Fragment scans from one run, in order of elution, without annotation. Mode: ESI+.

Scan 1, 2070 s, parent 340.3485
- 0-4%: 242.284, 256.297, 284.292, 303.358, 304.330
- 4-15%: 322.326
- 15-50%: 305.332
- 50-100%: 323.324

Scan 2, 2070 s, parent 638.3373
- 4-15%: 133.085, 164.038, 331.130, 394.086, 433.157, 476.015, 526.176
- 15-50%: 527.188, 582.247
- 50-100%: 583.248

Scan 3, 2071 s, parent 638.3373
- 4-15%: 435.455, 517.366, 527.378, 541.212, 554.008, 576.320, 577.750, 582.363
- 15-50%: 621.111
- 50-100%: 583.294

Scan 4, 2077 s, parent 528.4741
- 15-50%: 443.237, 469.136, 470.363, 482.417, 486.203, 493.250, 520.176
- 50-100%: 468.234, 510.299, 511.335

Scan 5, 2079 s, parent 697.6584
- 4-15%: 637.291, 655.297
- 15-50%: 518.676, 577.707, 636.311, 638.459, 639.373, 679.394, 680.499
- 50-100%: 599.646

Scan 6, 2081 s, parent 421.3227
- 4-15%: 129.145, 155.002, 290.201, 294.881
- 15-50%: 127.072, 276.169, 361.038, 404.162
- 50-100%: 277.126, 403.230

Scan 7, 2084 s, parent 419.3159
- 4-15%: 71.102, 113.108, 141.099, 149.011, 279.214
- 15-50%: 261.073, 289.132, 293.157
- 50-100%: 127.077, 275.085

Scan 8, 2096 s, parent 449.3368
- 0-4%: 109.092, 353.070
- 4-15%: 347.058, 365.016, 389.276, 413.235, 420.722, 432.324
- 15-50%: 431.371
- 50-100%: 393.124

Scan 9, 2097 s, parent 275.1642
- 4-15%: 161.155, 169.150, 191.181, 240.049
- 15-50%: 170.120, 202.858, 233.007, 258.215, 260.291
- 50-100%: 257.205

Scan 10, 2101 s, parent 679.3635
- 15-50%: 184.014, 398.401, 492.711, 594.000, 620.905, 635.189, 656.954, 660.560
- 50-100%: 661.450, 662.439

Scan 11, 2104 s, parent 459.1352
- 0-4%: 163.121, 339.328
- 4-15%: 441.250
- 15-50%: 403.162
- 50-100%: 237.046

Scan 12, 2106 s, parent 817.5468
- 4-15%: 185.077, 195.002, 283.017
- 15-50%: 120.966, 313.273, 385.273, 407.254, 433.230, 505.230
- 50-100%: 184.073

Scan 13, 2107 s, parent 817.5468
- 0-4%: 184.079
- 4-15%: 407.419, 459.189, 479.324, 719.556, 758.526, 800.420
- 15-50%: 433.307, 799.625
- 50-100%: 505.279

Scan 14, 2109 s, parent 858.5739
- 15-50%: 640.391, 675.724, 773.495, 799.691
- 50-100%: 184.077, 673.640, 771.656, 798.670, 840.550, 841.582

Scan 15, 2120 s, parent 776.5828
- 4-15%: 591.521, 691.214, 715.461, 716.358, 717.651, 731.517, 733.747, 759.557
- 50-100%: 183.946, 758.559

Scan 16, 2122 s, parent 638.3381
- 0-4%: 184.073, 337.021, 432.180, 470.120
- 4-15%: 393.086, 394.089, 525.178, 581.243
- 15-50%: 526.182
- 50-100%: 582.245

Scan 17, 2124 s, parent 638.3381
- 0-4%: 526.288
- 4-15%: 581.217
- 50-100%: 582.265

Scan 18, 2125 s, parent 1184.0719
- 15-50%: 442.988, 861.398, 929.653, 1017.238, 1038.771
- 50-100%: 1090.610, 1096.167, 1138.012, 1154.241, 1165.705

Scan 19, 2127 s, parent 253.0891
- 4-15%: 169.127, 207.151, 236.289
- 15-50%: 174.921, 177.064, 217.205
- 50-100%: 193.064, 194.996, 210.982, 235.146

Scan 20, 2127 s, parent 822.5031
- 0-4%: 219.174, 724.536, 763.480
- 4-15%: 639.500
- 15-50%: 184.073, 386.168, 604.334
- 50-100%: 822.500

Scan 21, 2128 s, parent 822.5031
- 0-4%: 605.346, 639.544, 724.696, 779.605
- 4-15%: 763.553, 804.517
- 15-50%: 386.139
- 50-100%: 604.379, 822.512

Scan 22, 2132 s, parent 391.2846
- 4-15%: 71.104
- 15-50%: 113.062, 166.968, 261.096
- 50-100%: 148.963, 279.119

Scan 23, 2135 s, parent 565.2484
- 4-15%: 171.187, 363.238, 371.143, 424.453, 453.194, 535.283, 546.456, 548.385
- 15-50%: 547.426
- 50-100%: 509.296

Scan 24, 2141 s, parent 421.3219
- 15-50%: 127.145, 128.151, 262.186, 275.179, 290.199, 309.221, 361.200
- 50-100%: 276.104, 277.036, 403.312

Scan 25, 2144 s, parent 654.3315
- 15-50%: 325.201, 402.413, 447.288, 448.208, 567.321, 569.070, 595.345, 624.319, 636.509
- 50-100%: 598.237

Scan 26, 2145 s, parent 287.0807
- 0-4%: 224.955, 231.192, 241.220, 243.116, 245.102, 259.760
- 4-15%: 227.104, 229.051
- 15-50%: 269.192
- 50-100%: 176.997

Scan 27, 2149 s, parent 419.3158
- 4-15%: 85.070, 113.059, 141.074, 148.961, 293.105, 307.132
- 15-50%: 127.076, 261.078, 289.092
- 50-100%: 275.055

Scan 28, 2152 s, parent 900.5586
- 4-15%: 192.883, 286.989, 323.270, 472.098, 540.874, 606.342, 689.408, 815.457, 827.321
- 50-100%: 184.073

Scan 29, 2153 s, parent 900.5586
- 15-50%: 183.967, 287.053, 780.499, 813.598, 815.712, 834.843, 840.672, 841.595
- 50-100%: 882.748, 883.570

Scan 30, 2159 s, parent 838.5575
- 4-15%: 455.294
- 15-50%: 384.115, 402.114, 602.432, 631.734, 653.525, 820.556
- 50-100%: 509.309, 620.407, 779.625

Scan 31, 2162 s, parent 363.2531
- 4-15%: 97.063, 109.101, 144.927, 187.870, 231.747, 236.008, 251.046
- 15-50%: 231.922, 322.853
- 50-100%: 149.023

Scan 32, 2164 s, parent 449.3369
- 4-15%: 183.034, 390.080, 391.205, 404.218, 405.109, 421.297, 432.088
- 15-50%: 389.211, 431.281
- 50-100%: 393.094

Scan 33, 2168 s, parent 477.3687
- 4-15%: 392.001, 403.336, 417.075, 419.190, 432.763, 434.009, 436.047
- 15-50%: 393.087
- 50-100%: 459.293, 460.311

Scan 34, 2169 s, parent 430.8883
- 0-4%: 210.911, 413.282
- 4-15%: 208.916, 311.275
- 15-50%: 318.890
- 50-100%: 320.884

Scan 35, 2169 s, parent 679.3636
- 4-15%: 127.019, 133.086, 310.990, 320.168, 335.042, 487.514
- 15-50%: 185.077
- 50-100%: 184.073

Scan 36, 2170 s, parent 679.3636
- 4-15%: 184.068, 623.539, 634.910, 647.709, 652.438
- 15-50%: 561.222, 620.732, 660.162
- 50-100%: 661.452, 662.556

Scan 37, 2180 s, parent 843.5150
- 4-15%: 195.003, 283.019, 361.271
- 15-50%: 184.073, 459.247
- 50-100%: 120.966, 339.289, 385.273, 407.255, 505.232

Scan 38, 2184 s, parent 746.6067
- 0-4%: 364.296, 660.830, 702.293
- 4-15%: 547.397, 605.607, 728.324, 729.487
- 50-100%: 183.958

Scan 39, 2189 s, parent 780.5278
- 4-15%: 562.352, 618.516, 639.515, 724.406
- 15-50%: 184.000, 597.763, 682.818, 722.641, 762.588
- 50-100%: 721.555

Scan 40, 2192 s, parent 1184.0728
- 15-50%: 603.098, 730.191, 939.424, 1108.467, 1139.985
- 50-100%: 703.212, 1067.791, 1080.648, 1151.669, 1167.128

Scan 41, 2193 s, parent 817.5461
- 4-15%: 175.115, 185.077, 234.798, 313.274, 380.248, 402.110, 793.137
- 15-50%: 195.002, 505.231
- 50-100%: 184.073

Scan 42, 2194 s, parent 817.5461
- 15-50%: 623.701, 632.573, 645.612, 688.564, 719.721, 732.666, 757.404
- 50-100%: 505.274, 758.542, 799.719

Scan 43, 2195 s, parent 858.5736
- 15-50%: 183.986, 503.328, 508.421, 773.596, 799.139, 799.896, 822.879, 840.583, 841.424
- 50-100%: 858.585

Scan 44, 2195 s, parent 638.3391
- 0-4%: 184.073, 283.262
- 4-15%: 337.023, 338.027, 393.085, 394.089, 525.178
- 15-50%: 526.182, 581.241
- 50-100%: 582.245

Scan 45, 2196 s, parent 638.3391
- 0-4%: 619.816, 621.459
- 4-15%: 526.216, 620.457
- 15-50%: 581.265
- 50-100%: 582.229

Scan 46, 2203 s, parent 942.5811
- 15-50%: 856.170, 869.033
- 50-100%: 781.482, 857.598, 882.448, 883.366, 884.580, 924.037, 924.716, 925.669

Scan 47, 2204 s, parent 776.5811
- 4-15%: 185.061, 430.172, 611.399, 652.662, 678.706, 699.293, 720.613
- 15-50%: 591.579
- 50-100%: 184.042, 758.658

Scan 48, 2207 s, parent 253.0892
- 4-15%: 169.012, 175.007
- 15-50%: 59.081, 177.043, 207.178, 217.216
- 50-100%: 193.035, 195.036, 211.042, 235.147

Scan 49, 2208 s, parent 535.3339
- 0-4%: 535.330
- 4-15%: 367.145
- 15-50%: 479.270
- 50-100%: 423.208

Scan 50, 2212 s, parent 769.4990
- 4-15%: 195.003, 457.234
- 15-50%: 313.273, 337.274
- 50-100%: 120.966, 184.073, 311.258, 339.289, 431.217, 459.248

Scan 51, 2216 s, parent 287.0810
- 0-4%: 213.033, 227.206, 278.264
- 4-15%: 269.155, 270.224
- 50-100%: 176.996

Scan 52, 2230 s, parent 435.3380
- 0-4%: 320.918, 324.913
- 4-15%: 208.953, 212.946, 322.916, 435.343
- 15-50%: 210.950
- 50-100%: 98.984

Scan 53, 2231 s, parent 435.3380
- 4-15%: 127.032, 210.919, 291.229, 294.128, 295.206, 323.906, 417.402
- 15-50%: 320.875, 324.963
- 50-100%: 322.890

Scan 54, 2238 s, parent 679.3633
- 4-15%: 91.088, 125.000, 133.086, 164.196, 246.262, 281.889, 378.933
- 15-50%: 185.077, 186.077
- 50-100%: 184.073

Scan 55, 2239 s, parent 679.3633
- 15-50%: 183.944, 186.042, 561.257, 594.068, 618.920, 619.667, 637.272, 643.672, 661.533
- 50-100%: 662.575

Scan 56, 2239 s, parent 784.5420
- 0-4%: 121.101, 203.179, 207.998, 265.252, 601.515
- 4-15%: 339.289, 357.300, 625.518, 643.529
- 50-100%: 184.073

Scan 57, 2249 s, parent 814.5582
- 4-15%: 797.843
- 15-50%: 183.963, 673.456, 716.663, 727.577, 740.572, 755.444, 778.917
- 50-100%: 629.475, 796.822

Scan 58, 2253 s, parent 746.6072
- 0-4%: 687.465
- 4-15%: 364.264, 383.332, 547.444, 605.626, 703.520, 710.666, 729.602
- 15-50%: 728.416
- 50-100%: 183.971

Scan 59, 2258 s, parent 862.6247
- 4-15%: 464.443, 505.150, 812.725
- 15-50%: 677.822, 764.586, 777.704, 803.357, 804.635
- 50-100%: 775.581, 844.767

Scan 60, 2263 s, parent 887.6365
- 15-50%: 286.954, 623.541, 645.549, 681.329, 831.417, 850.602, 860.335
- 50-100%: 725.642, 828.692, 869.575

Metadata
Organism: Homo sapiens
MS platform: LTQ Orbitrap Velos
Strain: Calu-3
Treatment: mock infection
Time: 7 h
Extract: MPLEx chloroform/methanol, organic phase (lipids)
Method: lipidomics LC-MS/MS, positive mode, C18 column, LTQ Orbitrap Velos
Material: cultured lung cells, lipid extract
Title: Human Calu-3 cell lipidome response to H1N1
